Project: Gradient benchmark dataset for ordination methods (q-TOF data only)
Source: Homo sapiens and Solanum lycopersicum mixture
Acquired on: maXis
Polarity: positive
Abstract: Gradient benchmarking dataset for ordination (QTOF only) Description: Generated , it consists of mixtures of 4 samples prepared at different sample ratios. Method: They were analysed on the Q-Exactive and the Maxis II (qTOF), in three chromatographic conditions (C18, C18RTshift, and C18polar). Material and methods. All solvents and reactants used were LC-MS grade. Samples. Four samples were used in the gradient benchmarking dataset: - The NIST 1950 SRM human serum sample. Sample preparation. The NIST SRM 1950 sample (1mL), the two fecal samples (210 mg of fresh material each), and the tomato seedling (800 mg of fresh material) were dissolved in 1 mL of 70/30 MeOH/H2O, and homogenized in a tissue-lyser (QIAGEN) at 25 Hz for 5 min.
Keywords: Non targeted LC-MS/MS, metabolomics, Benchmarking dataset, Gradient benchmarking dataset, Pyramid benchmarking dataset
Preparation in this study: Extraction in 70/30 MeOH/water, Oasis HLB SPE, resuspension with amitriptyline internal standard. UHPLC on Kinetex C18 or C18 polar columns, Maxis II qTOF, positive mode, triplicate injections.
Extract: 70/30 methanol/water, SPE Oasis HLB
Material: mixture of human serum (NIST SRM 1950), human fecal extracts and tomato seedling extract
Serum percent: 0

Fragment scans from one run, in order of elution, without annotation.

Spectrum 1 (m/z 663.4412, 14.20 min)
608.3939 10
607.3873 20
553.3364 6
552.3328 18
551.3279 50
496.2705 25
495.2641 100
440.2029 7
439.2057 42
383.1406 12

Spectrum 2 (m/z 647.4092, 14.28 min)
592.3601 46
591.3569 100
537.2840 15
536.3029 44
535.2952 96
535.2283 8
480.2368 15
479.2369 56
425.1447 10
423.1753 17

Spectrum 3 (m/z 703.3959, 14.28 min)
701.4247 24
685.3917 15
673.3878 9
672.3871 41
671.3812 100
646.3665 11
645.3668 10
632.3153 5
483.2317 7
293.0896 7

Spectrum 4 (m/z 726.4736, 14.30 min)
686.4397 21
685.4379 48
649.4215 9
648.4278 37
647.4233 100
608.3988 10
599.4996 11
592.3697 11
591.3581 35
535.3014 10

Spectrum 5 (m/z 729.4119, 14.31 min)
686.4450 42
685.4361 68
683.4187 33
649.4250 21
648.4245 78
647.4213 100
592.3600 27
591.3658 45
536.2932 23
535.3012 21

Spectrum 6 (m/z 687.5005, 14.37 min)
685.4341 100
671.4941 7
670.5078 30
670.4027 5
669.4971 73
573.4857 12
405.2179 7
255.1470 6
245.1602 12
165.0944 6

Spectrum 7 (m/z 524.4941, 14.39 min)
488.4772 2
437.1939 2
283.2836 7
282.2805 18
265.2720 21
264.2684 100
253.2667 2
252.2694 16
237.1076 2
236.2285 2

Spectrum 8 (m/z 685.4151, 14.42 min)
670.5097 70
669.5059 61
574.4890 77
573.4907 100
414.2857 44
405.2196 47
374.2336 44
337.2832 39
215.1817 41
98.8837 36

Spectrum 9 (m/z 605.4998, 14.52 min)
603.4370 10
365.2292 8
324.2594 42
323.2531 100
321.2419 8
246.8876 8
199.1599 8

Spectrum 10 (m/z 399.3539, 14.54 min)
399.3598 23
255.2090 7
173.1313 7
145.0991 10
137.0933 11
123.0782 12
110.0691 8
109.0628 100
107.0846 14
97.0631 56

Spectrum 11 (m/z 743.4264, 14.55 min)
743.4359 100
741.4529 18
703.4100 7
702.4036 16
683.4750 5
620.4668 6
619.4708 10
597.4971 5
311.1547 7
148.9958 9

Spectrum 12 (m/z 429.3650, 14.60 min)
205.1209 21
191.1051 17
187.1111 9
177.1271 7
177.0915 17
166.0923 12
165.0896 100
164.0823 21
163.1115 10
137.0947 9

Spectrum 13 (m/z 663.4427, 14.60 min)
663.4485 6
608.3928 8
607.3879 24
552.3322 23
551.3294 64
496.2704 38
495.2659 100
440.2029 15
439.2039 52
383.1432 11

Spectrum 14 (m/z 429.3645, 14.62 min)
219.1386 7
205.1229 16
191.1054 15
177.0898 17
166.0941 13
165.0901 100
164.0827 16
163.1119 13
149.0961 8
137.0944 6

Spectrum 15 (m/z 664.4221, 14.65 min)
607.3951 18
552.3359 14
551.3286 48
496.2661 26
495.2647 100
440.2058 10
439.2022 32
405.3511 21
213.1613 11
189.1605 12

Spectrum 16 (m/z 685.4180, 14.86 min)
683.5108 92
574.4847 100
573.4735 71
221.1209 86
181.0761 73
169.0246 85
123.0437 69
115.0751 73

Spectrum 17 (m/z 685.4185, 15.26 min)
683.5524 100
683.3008 45
319.1899 47
311.1363 45
251.1261 65
238.1164 45
137.0535 45

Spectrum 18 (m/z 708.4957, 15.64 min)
664.4604 16
663.4474 54
608.3967 33
607.3890 65
552.3290 33
551.3275 78
496.2746 33
495.2679 100
439.2010 24
134.9801 22

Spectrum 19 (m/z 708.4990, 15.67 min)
664.4533 17
663.4506 39
608.3967 43
607.3901 80
553.3309 8
552.3297 45
551.3252 100
496.2694 32
495.2658 95
439.2038 25

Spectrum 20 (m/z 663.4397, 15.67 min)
608.3946 12
607.4017 13
552.3323 15
551.3298 53
497.2744 9
496.2695 37
495.2631 100
440.2173 11
439.2037 29
383.1401 11

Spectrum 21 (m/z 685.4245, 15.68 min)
685.4338 100

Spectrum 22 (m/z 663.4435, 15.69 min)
608.3957 9
607.3873 23
552.3328 19
551.3266 65
497.2712 7
496.2671 24
495.2640 100
440.2041 7
439.2007 33
383.1412 14

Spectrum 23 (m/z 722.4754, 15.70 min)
685.4356 100
663.4491 10
608.3904 13
607.3887 21
553.3348 7
552.3309 12
551.3301 38
496.2650 9
495.2677 42
439.2064 10

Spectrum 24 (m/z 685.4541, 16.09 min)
239.0863 100

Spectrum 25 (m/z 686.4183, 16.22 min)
684.3860 100

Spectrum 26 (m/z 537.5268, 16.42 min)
535.2444 4
496.2839 5
309.1394 4
299.3071 14
284.2961 9
283.2832 17
282.2778 100
281.2900 13
268.1307 4
138.0270 4

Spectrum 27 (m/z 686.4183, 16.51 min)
642.4844 100
375.1424 54
295.1348 45
281.1293 58
223.0883 46
93.0731 49

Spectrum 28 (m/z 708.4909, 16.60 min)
664.4514 20
663.4460 44
608.3917 24
607.3914 60
595.4683 20
552.3303 23
551.3275 86
496.2657 31
495.2695 100
439.2083 23
